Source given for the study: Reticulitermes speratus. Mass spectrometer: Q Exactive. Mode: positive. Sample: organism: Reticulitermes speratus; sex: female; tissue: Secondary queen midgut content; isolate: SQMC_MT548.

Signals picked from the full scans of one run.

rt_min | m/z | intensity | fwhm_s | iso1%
7.21 | 280.2634 | 5.7e4 | 8 | -
7.21 | 304.1921 | 2.5e4 | 193 | -
7.24 | 324.2170 | 9.1e4 | 16 | -
7.24 | 241.2036 | 2.4e4 | 19 | -
7.27 | 317.1148 | 1.1e5 | 10 | -
7.27 | 260.1936 | 4.2e4 | 17 | -
7.27 | 330.0085 | 2.2e4 | 73 | -
7.29 | 276.2169 | 4.9e4 | 13 | -
7.32 | 336.0081 | 8.5e4 | 388 | -
7.32 | 259.9658 | 5.2e4 | 87 | -
7.32 | 225.1023 | 3.5e4 | 150 | -
7.32 | 224.1517 | 2.6e4 | 35 | -
7.32 | 309.1641 | 2.4e4 | 15 | -
7.35 | 436.3421 | 3.3e4 | 28 | -
7.35 | 512.3310 | 2.8e4 | 19 | -
7.35 | 333.9743 | 2.3e4 | 92 | -
7.39 | 873.5462 | 2.5e4 | 19 | -
7.50 | 359.8906 | 2.3e4 | 54 | -
7.50 | 240.9303 | 2.3e4 | 85 | -
7.55 | 317.1148 | 8.3e4 | 8 | 28
7.55 | 476.3068 | 3.2e4 | 63 | -
7.55 | 513.8427 | 2.5e4 | 46 | -
7.58 | 324.2170 | 6.6e4 | 9 | -
7.58 | 357.2789 | 3.9e4 | 9 | -
7.58 | 527.8591 | 2.6e4 | 35 | -
7.68 | 372.3107 | 2.4e4 | 8 | -
7.72 | 320.2558 | 5.8e4 | 12 | -
7.72 | 304.2299 | 4.9e4 | 63 | -
7.72 | 287.8882 | 3.9e4 | 13 | -
7.72 | 279.2318 | 2.7e4 | 50 | -
7.72 | 325.9205 | 2.3e4 | 39 | -
7.75 | 297.2618 | 3.9e4 | 22 | -
7.75 | 379.7504 | 2.2e4 | 43 | -
7.78 | 336.2511 | 2.9e4 | 8 | -
7.78 | 960.5953 | 2.5e4 | 37 | -
7.80 | 378.2487 | 5.1e4 | 8 | -
7.80 | 273.1850 | 4.0e4 | 9 | -
7.80 | 323.9318 | 2.5e4 | 17 | -
7.83 | 361.2220 | 4.7e4 | 8 | -
7.83 | 343.2843 | 2.7e4 | 43 | -
7.83 | 354.9147 | 2.4e4 | 12 | -
7.83 | 318.9437 | 2.2e4 | 63 | -
7.85 | 437.3739 | 7.5e4 | 8 | -
7.85 | 653.4151 | 2.9e4 | 76 | -
7.87 | 380.0163 | 2.9e4 | 37 | -
7.97 | 252.9796 | 4.0e4 | 143 | -
8.00 | 298.8775 | 2.3e4 | 43 | -
8.03 | 277.9387 | 2.5e4 | 21 | -
8.03 | 357.1469 | 2.2e4 | 15 | -
8.07 | 366.8651 | 2.5e4 | 44 | -
8.09 | 555.3537 | 3.1e4 | 28 | -
8.09 | 345.9316 | 2.3e4 | 33 | -
8.12 | 288.9931 | 2.7e4 | 35 | -
8.12 | 302.2328 | 2.4e4 | 19 | -
8.14 | 335.2220 | 2.7e4 | 59 | -
8.14 | 271.2056 | 2.7e4 | 7 | -
8.14 | 292.0282 | 2.5e4 | 32 | -
8.16 | 348.0704 | 3.9e4 | 161 | -
8.16 | 401.7636 | 2.5e4 | 61 | -
8.25 | 288.2898 | 2.8e4 | 15 | -
8.25 | 358.9954 | 2.5e4 | 43 | -
8.25 | 246.1700 | 2.3e4 | 63 | -
8.28 | 512.3306 | 3.7e4 | 42 | -
8.28 | 828.5171 | 2.8e4 | 72 | -
8.28 | 361.9937 | 2.2e4 | 11 | -
8.37 | 796.5419 | 5.0e4 | 11 | -
8.37 | 794.3250 | 3.7e4 | 71 | -
8.39 | 295.2268 | 4.3e4 | 8 | -
8.39 | 332.0681 | 2.6e4 | 99 | -
8.42 | 432.2804 | 2.4e4 | 8 | -
8.44 | 752.5158 | 8.5e4 | 10 | 36
8.44 | 280.2634 | 5.8e4 | 12 | -
8.44 | 474.1357 | 2.9e4 | 47 | -
8.50 | 291.2319 | 2.7e4 | 19 | -
8.50 | 490.8183 | 2.6e4 | 19 | -
8.50 | 555.8552 | 2.6e4 | 19 | -
8.50 | 297.2424 | 2.3e4 | 80 | -
8.54 | 317.9851 | 4.9e4 | 48 | -
8.54 | 541.2691 | 2.9e4 | 56 | -
8.57 | 296.2583 | 1.1e5 | 15 | 23
8.57 | 328.9151 | 8.7e4 | 8 | -
8.57 | 225.1315 | 2.6e4 | 51 | -
8.57 | 277.9388 | 2.5e4 | 28 | -
8.64 | 528.4112 | 3.2e4 | 9 | -
8.66 | 272.0107 | 2.4e4 | 59 | -
8.69 | 395.2768 | 3.7e4 | 163 | -
8.69 | 273.1849 | 2.8e4 | 102 | -
8.69 | 303.8840 | 2.3e4 | 154 | -
8.71 | 484.3850 | 4.0e4 | 7 | -
8.71 | 565.3623 | 3.0e4 | 54 | -
8.71 | 281.0810 | 2.5e4 | 9 | -
8.76 | 440.3581 | 3.1e4 | 9 | -
8.76 | 284.9356 | 3.0e4 | 42 | -
8.79 | 278.9878 | 2.3e4 | 26 | -
8.79 | 832.2408 | 2.3e4 | 60 | -
8.79 | 247.0157 | 2.2e4 | 57 | -
8.83 | 332.3310 | 5.3e4 | 10 | -
8.83 | 304.2301 | 4.5e4 | 13 | -
8.83 | 396.3320 | 3.3e4 | 8 | -
8.86 | 341.9047 | 2.7e4 | 74 | -
8.86 | 382.8386 | 2.4e4 | 29 | -
8.89 | 352.3057 | 6.9e4 | 7 | -
8.93 | 379.2489 | 6.2e4 | 30 | 36
8.93 | 295.2268 | 3.3e4 | 22 | -
8.93 | 296.9708 | 2.9e4 | 69 | -
8.93 | 761.2208 | 2.4e4 | 12 | -
8.93 | 323.9319 | 2.3e4 | 58 | -
8.95 | 307.2843 | 6.5e4 | 5 | -
8.95 | 312.2532 | 3.4e4 | 7 | -
8.95 | 499.2052 | 3.3e4 | 102 | -
8.95 | 281.2474 | 2.5e4 | 115 | -
8.95 | 240.9303 | 2.4e4 | 10 | -
8.95 | 322.0290 | 2.3e4 | 15 | -
8.98 | 400.3058 | 1.1e5 | 10 | -
8.98 | 269.2093 | 4.3e4 | 11 | -
8.98 | 237.1640 | 4.3e4 | 228 | -
8.98 | 653.4150 | 2.7e4 | 117 | -
8.98 | 298.8773 | 2.5e4 | 38 | -
8.98 | 527.8592 | 2.4e4 | 51 | -
8.98 | 297.0342 | 2.3e4 | 15 | -
9.01 | 356.2792 | 8.0e4 | 8 | -
9.01 | 425.9144 | 3.0e4 | 27 | -
9.01 | 357.3000 | 2.6e4 | 253 | -
9.01 | 468.8056 | 2.6e4 | 10 | -
9.01 | 241.2037 | 2.4e4 | 20 | -
9.04 | 304.2652 | 4.8e4 | 10 | -
9.04 | 406.1382 | 4.4e4 | 8 | -
9.04 | 480.2339 | 3.6e4 | 8 | -
9.04 | 490.8194 | 2.4e4 | 28 | -
9.04 | 223.0636 | 2.3e4 | 50 | -
9.04 | 276.9276 | 2.3e4 | 44 | -
9.06 | 389.1118 | 7.9e4 | 10 | -
9.06 | 297.0824 | 4.3e4 | 12 | -
9.06 | 273.0945 | 3.9e4 | 26 | -
9.06 | 271.1440 | 2.5e4 | 58 | -
9.06 | 555.8553 | 2.4e4 | 75 | -
9.12 | 291.2317 | 3.3e4 | 9 | -
9.12 | 302.2327 | 2.3e4 | 15 | -
9.12 | 238.9524 | 2.3e4 | 80 | -
9.12 | 349.8920 | 2.2e4 | 121 | -
9.15 | 386.2537 | 2.3e4 | 35 | -
9.18 | 322.2740 | 4.2e4 | 46 | -
9.24 | 298.2739 | 3.1e4 | 10 | -
9.26 | 262.1652 | 2.3e4 | 31 | -
9.29 | 401.7636 | 3.2e4 | 49 | -
9.29 | 323.9315 | 2.3e4 | 9 | -
9.32 | 231.9709 | 7.2e4 | 775 | -
9.35 | 304.2665 | 4.9e4 | 14 | -
9.35 | 341.9044 | 3.1e4 | 21 | -
9.35 | 784.4904 | 3.0e4 | 81 | -
9.35 | 234.9466 | 2.3e4 | 50 | -
9.41 | 328.9151 | 5.6e4 | 14 | -
9.41 | 355.2843 | 4.3e4 | 168 | -
9.41 | 296.2583 | 3.5e4 | 11 | -
9.41 | 355.8764 | 3.3e4 | 17 | -
9.41 | 794.3246 | 2.3e4 | 48 | -
9.47 | 513.8427 | 2.4e4 | 84 | -
9.50 | 329.2111 | 1.2e5 | 10 | 20
9.50 | 565.3627 | 2.5e4 | 82 | -
9.53 | 295.2268 | 3.5e4 | 13 | -
9.55 | 258.2427 | 5.6e4 | 12 | -
9.55 | 448.3060 | 4.0e4 | 30 | -
9.55 | 446.1204 | 2.4e4 | 70 | -
9.58 | 339.0452 | 2.5e4 | 61 | -
9.60 | 322.2950 | 2.6e4 | 26 | -
9.63 | 527.8590 | 2.8e4 | 12 | -
9.63 | 370.3317 | 2.3e4 | 8 | -
9.66 | 295.1490 | 2.4e4 | 15 | -
9.69 | 350.0602 | 5.1e4 | 26 | -
9.69 | 236.9569 | 5.0e4 | 446 | -
9.75 | 269.1899 | 7.0e4 | 8 | -
9.75 | 499.2051 | 3.1e4 | 42 | -
9.80 | 273.2211 | 5.1e4 | 10 | -
9.83 | 415.3418 | 5.2e4 | 105 | -
9.85 | 330.9767 | 2.4e4 | 142 | -
9.85 | 251.0467 | 2.3e4 | 44 | -
9.87 | 298.2739 | 1.0e5 | 12 | 29
9.87 | 372.3472 | 7.4e4 | 9 | -
9.87 | 280.2634 | 4.7e4 | 11 | -
9.91 | 304.2665 | 4.5e4 | 15 | -
9.91 | 660.2750 | 2.6e4 | 24 | -
9.91 | 298.8773 | 2.4e4 | 80 | -
9.94 | 366.8651 | 2.6e4 | 53 | -
9.98 | 328.9154 | 7.1e4 | 10 | -
9.98 | 355.8766 | 3.1e4 | 25 | -
9.98 | 253.9875 | 2.8e4 | 13 | -
10.01 | 403.2327 | 8.3e4 | 10 | -
10.01 | 291.2317 | 5.6e4 | 18 | -
10.01 | 304.2300 | 4.5e4 | 25 | -
10.01 | 517.2777 | 2.7e4 | 11 | -
10.01 | 425.2146 | 2.4e4 | 9 | -
10.04 | 424.3420 | 4.9e4 | 13 | -
10.04 | 355.1318 | 2.9e4 | 7 | -
10.06 | 339.1576 | 5.4e4 | 12 | -
10.06 | 485.2724 | 3.2e4 | 8 | -
10.06 | 509.2472 | 2.5e4 | 6 | -
10.06 | 430.2438 | 2.4e4 | 15 | -
10.06 | 828.5170 | 2.3e4 | 20 | -
10.14 | 326.9197 | 2.3e4 | 44 | -
10.26 | 320.2560 | 5.7e4 | 9 | -
10.26 | 512.3302 | 4.1e4 | 14 | -
10.26 | 263.2368 | 3.9e4 | 17 | -
10.26 | 336.2295 | 2.8e4 | 7 | -
10.30 | 794.3250 | 3.0e4 | 71 | -
10.30 | 252.1466 | 2.4e4 | 74 | -
10.30 | 386.2537 | 2.4e4 | 88 | -
10.30 | 272.9377 | 2.3e4 | 98 | -
10.30 | 433.2142 | 2.2e4 | 25 | -
10.32 | 359.9474 | 3.4e4 | 17 | -
10.35 | 466.3506 | 2.3e4 | 9 | -
10.40 | 346.9749 | 3.3e4 | 139 | -
10.40 | 293.2473 | 3.1e4 | 10 | -
10.40 | 436.3421 | 2.5e4 | 29 | -
10.40 | 371.3157 | 2.3e4 | 19 | -
10.42 | 304.2626 | 3.2e4 | 11 | -
10.45 | 282.9047 | 2.5e4 | 31 | -
10.48 | 811.5614 | 3.0e4 | 11 | -
10.54 | 328.9151 | 8.9e4 | 8 | -
10.54 | 331.9739 | 7.5e4 | 14 | -
10.54 | 271.9164 | 7.2e4 | 15 | -
10.54 | 355.8765 | 4.8e4 | 14 | -
10.54 | 304.2298 | 4.7e4 | 12 | -
10.54 | 261.9174 | 4.6e4 | 20 | -
10.58 | 401.7634 | 3.0e4 | 42 | -
10.58 | 302.3054 | 2.6e4 | 8 | -
10.61 | 259.0788 | 7.8e4 | 1107 | -
10.61 | 810.5577 | 3.4e4 | 16 | -
10.61 | 244.1907 | 2.3e4 | 39 | -
10.63 | 681.2533 | 2.6e4 | 13 | -
10.63 | 343.1738 | 2.3e4 | 98 | -
10.63 | 337.9421 | 2.2e4 | 20 | -
10.66 | 766.5315 | 7.4e4 | 15 | 39
10.66 | 425.9143 | 3.3e4 | 15 | -
10.66 | 828.5169 | 2.4e4 | 20 | -
10.70 | 297.2424 | 3.6e4 | 27 | -
10.70 | 308.2946 | 2.5e4 | 8 | -
10.72 | 426.3578 | 9.6e4 | 13 | 25
10.72 | 468.8046 | 2.9e4 | 32 | -
10.72 | 311.9457 | 2.8e4 | 163 | -
10.72 | 321.2059 | 2.4e4 | 13 | -
10.72 | 342.2638 | 2.3e4 | 64 | -
10.76 | 722.5056 | 9.4e4 | 13 | 54
10.76 | 520.3393 | 8.2e4 | 13 | 34
10.76 | 490.8188 | 2.5e4 | 15 | -
10.79 | 873.5464 | 2.5e4 | 15 | -
10.82 | 678.4792 | 1.2e5 | 17 | 31
10.82 | 328.9151 | 6.7e4 | 9 | 19
10.82 | 498.4001 | 3.2e4 | 9 | -
10.82 | 298.8775 | 2.7e4 | 19 | -
10.85 | 289.0627 | 6.7e4 | 541 | -
10.88 | 394.3292 | 4.8e4 | 8 | -
10.88 | 273.2212 | 2.6e4 | 15 | -
10.88 | 309.1642 | 2.3e4 | 69 | -
10.88 | 250.9721 | 2.2e4 | 13 | -
10.91 | 354.3365 | 4.7e4 | 8 | -
10.93 | 340.3938 | 3.3e4 | 17 | -
10.93 | 454.3737 | 2.9e4 | 8 | -
10.93 | 380.0166 | 2.7e4 | 19 | -
10.93 | 294.1486 | 2.3e4 | 27 | -
10.93 | 246.9462 | 2.3e4 | 21 | -
10.96 | 296.9708 | 2.6e4 | 54 | -
10.96 | 307.0547 | 2.4e4 | 22 | -
10.99 | 397.3312 | 4.7e4 | 79 | -
10.99 | 272.9060 | 2.2e4 | 12 | -
11.01 | 401.7635 | 2.6e4 | 18 | -
11.01 | 283.2252 | 2.3e4 | 62 | -
11.04 | 437.3238 | 5.2e4 | 21 | -
11.04 | 390.3214 | 2.8e4 | 28 | -
11.04 | 565.3625 | 2.6e4 | 89 | -
11.13 | 302.3054 | 3.2e4 | 11 | -
11.13 | 366.3215 | 2.7e4 | 9 | -
11.13 | 341.9046 | 2.5e4 | 68 | -
11.17 | 478.2929 | 7.8e4 | 10 | -
11.20 | 513.8426 | 2.7e4 | 25 | -
11.20 | 681.2537 | 2.4e4 | 13 | -
11.22 | 286.9267 | 3.2e4 | 173 | -
11.25 | 251.0468 | 2.2e4 | 43 | -
11.27 | 828.5166 | 2.7e4 | 101 | -
11.27 | 422.2900 | 2.4e4 | 44 | -
11.27 | 322.2951 | 2.4e4 | 6 | -
11.29 | 251.2004 | 2.2e4 | 16 | -
11.35 | 400.3421 | 6.0e4 | 9 | -
11.38 | 328.9151 | 6.4e4 | 15 | -
11.40 | 458.3477 | 1.2e5 | 19 | 37
11.40 | 288.9930 | 2.9e4 | 131 | -
11.40 | 411.2518 | 2.5e4 | 34 | -
11.40 | 320.2068 | 2.2e4 | 125 | -
11.44 | 304.2299 | 4.3e4 | 61 | -
11.44 | 438.3790 | 2.6e4 | 32 | -
11.44 | 297.0824 | 2.3e4 | 17 | -
11.48 | 414.3214 | 7.6e4 | 15 | -
11.48 | 429.2635 | 4.2e4 | 38 | -
11.48 | 249.2059 | 2.4e4 | 32 | -
11.48 | 441.8882 | 2.4e4 | 11 | -
11.48 | 271.1441 | 2.3e4 | 158 | -
11.51 | 355.1055 | 2.8e4 | 95 | -
11.51 | 320.9443 | 2.7e4 | 24 | -
11.54 | 229.0053 | 3.3e4 | 103 | -
11.56 | 370.2952 | 3.2e4 | 13 | -
11.56 | 474.1360 | 2.7e4 | 24 | -
11.58 | 520.3400 | 1.2e5 | 13 | 30
11.58 | 784.4900 | 2.3e4 | 21 | -
11.61 | 283.2057 | 1.1e5 | 11 | 21
11.61 | 446.2908 | 6.3e4 | 40 | -
11.61 | 304.3088 | 2.2e4 | 13 | -
11.64 | 326.2689 | 2.7e4 | 17 | -
11.72 | 366.8653 | 2.6e4 | 126 | -
11.83 | 241.1951 | 3.8e4 | 9 | -
11.86 | 480.2341 | 3.5e4 | 19 | -
11.88 | 400.3420 | 5.9e4 | 13 | -
11.94 | 223.1485 | 1.3e5 | 1378 | -
11.94 | 402.3575 | 6.1e4 | 10 | -
11.94 | 600.4687 | 2.3e4 | 25 | -
11.99 | 530.2882 | 5.6e4 | 10 | -
12.02 | 329.9182 | 2.3e4 | 40 | -
12.05 | 478.2930 | 5.7e4 | 14 | -
12.05 | 343.1648 | 4.8e4 | 105 | -
12.05 | 368.2199 | 4.1e4 | 9 | -
12.05 | 496.3398 | 2.7e4 | 17 | -
12.05 | 291.2318 | 2.4e4 | 19 | -
12.08 | 375.3217 | 3.5e4 | 9 | -
12.08 | 556.4423 | 3.3e4 | 22 | -
12.08 | 352.2460 | 3.0e4 | 9 | -
12.08 | 341.9046 | 2.5e4 | 59 | -
12.08 | 251.0370 | 2.3e4 | 12 | -
12.08 | 446.1210 | 2.2e4 | 64 | -
12.11 | 251.1852 | 2.8e4 | 47 | -
12.11 | 386.2536 | 2.8e4 | 146 | -
12.11 | 531.2923 | 2.8e4 | 11 | -
12.14 | 334.3104 | 8.0e4 | 11 | -
12.14 | 436.3421 | 3.5e4 | 35 | -
12.16 | 304.2649 | 4.3e4 | 34 | -
12.16 | 403.2327 | 2.3e4 | 51 | -
12.20 | 273.2212 | 3.0e4 | 17 | -
12.20 | 304.1889 | 2.4e4 | 24 | -
12.23 | 528.2701 | 3.4e4 | 10 | -
12.28 | 301.2162 | 4.1e4 | 10 | -
12.28 | 468.3896 | 3.2e4 | 26 | -
12.28 | 761.2209 | 2.4e4 | 11 | -
12.30 | 318.9439 | 2.5e4 | 56 | -
12.30 | 681.2534 | 2.4e4 | 54 | -
12.33 | 480.2341 | 3.8e4 | 10 | -
12.33 | 335.2222 | 2.5e4 | 18 | -
12.36 | 512.4158 | 4.1e4 | 17 | -
12.36 | 274.2739 | 2.3e4 | 90 | -
12.39 | 732.5471 | 3.2e4 | 9 | -
12.44 | 702.5368 | 4.7e4 | 46 | -
12.44 | 336.9092 | 3.0e4 | 46 | -
12.48 | 555.8554 | 2.5e4 | 21 | -
12.51 | 328.9152 | 5.7e4 | 16 | -
12.51 | 330.9157 | 3.7e4 | 67 | -
12.51 | 688.5209 | 3.4e4 | 11 | -
12.51 | 379.7506 | 2.6e4 | 15 | -
12.51 | 235.1904 | 2.2e4 | 99 | -
12.53 | 278.2477 | 7.2e4 | 11 | -
12.53 | 338.9072 | 2.9e4 | 27 | -
12.56 | 401.7635 | 3.0e4 | 104 | -
12.56 | 430.2436 | 2.4e4 | 45 | -
12.58 | 297.0825 | 2.4e4 | 35 | -
12.60 | 269.0631 | 4.8e4 | 207 | -
12.60 | 790.5889 | 3.3e4 | 150 | -
12.60 | 653.4153 | 2.9e4 | 106 | -
12.60 | 392.9938 | 2.5e4 | 53 | -
12.60 | 681.2533 | 2.5e4 | 35 | -
12.63 | 465.1444 | 2.4e4 | 43 | -
12.66 | 496.3399 | 1.2e5 | 13 | 32
12.66 | 436.3420 | 4.1e4 | 5 | -
12.66 | 644.4947 | 3.1e4 | 11 | -
12.66 | 380.9480 | 2.6e4 | 165 | -
12.69 | 480.2344 | 2.6e4 | 15 | -
12.71 | 273.2211 | 7.0e4 | 11 | -
12.71 | 401.2618 | 5.9e4 | 11 | -
12.71 | 255.2106 | 5.1e4 | 9 | -
12.71 | 555.3540 | 2.7e4 | 41 | -
12.77 | 600.4689 | 4.6e4 | 9 | -
12.77 | 355.8767 | 3.0e4 | 12 | -
12.81 | 395.3995 | 4.4e4 | 10 | -
12.84 | 241.2037 | 2.7e4 | 8 | -
12.84 | 333.9743 | 2.7e4 | 66 | -
12.86 | 352.3208 | 2.2e4 | 6 | -
12.89 | 328.2846 | 3.2e4 | 70 | -
12.89 | 318.2275 | 2.6e4 | 138 | -
12.91 | 573.9003 | 7.8e4 | 17 | -
12.91 | 304.2299 | 4.5e4 | 84 | -
12.91 | 556.4424 | 3.9e4 | 9 | -
12.91 | 513.8431 | 3.5e4 | 8 | -
12.91 | 476.3067 | 2.9e4 | 35 | -
12.91 | 349.9972 | 2.4e4 | 108 | -
12.94 | 323.9570 | 2.3e4 | 53 | -
12.97 | 335.9716 | 2.5e4 | 45 | -
12.99 | 425.9146 | 2.4e4 | 86 | -
12.99 | 273.1848 | 2.3e4 | 24 | -
12.99 | 304.3075 | 2.3e4 | 18 | -
13.03 | 339.0452 | 2.7e4 | 83 | -
13.03 | 240.9302 | 2.4e4 | 185 | -
13.05 | 512.4162 | 5.7e4 | 10 | -
13.05 | 267.0087 | 3.3e4 | 133 | -
13.05 | 246.1699 | 2.6e4 | 33 | -
13.08 | 368.2198 | 3.5e4 | 7 | -
13.08 | 747.5655 | 2.4e4 | 20 | -
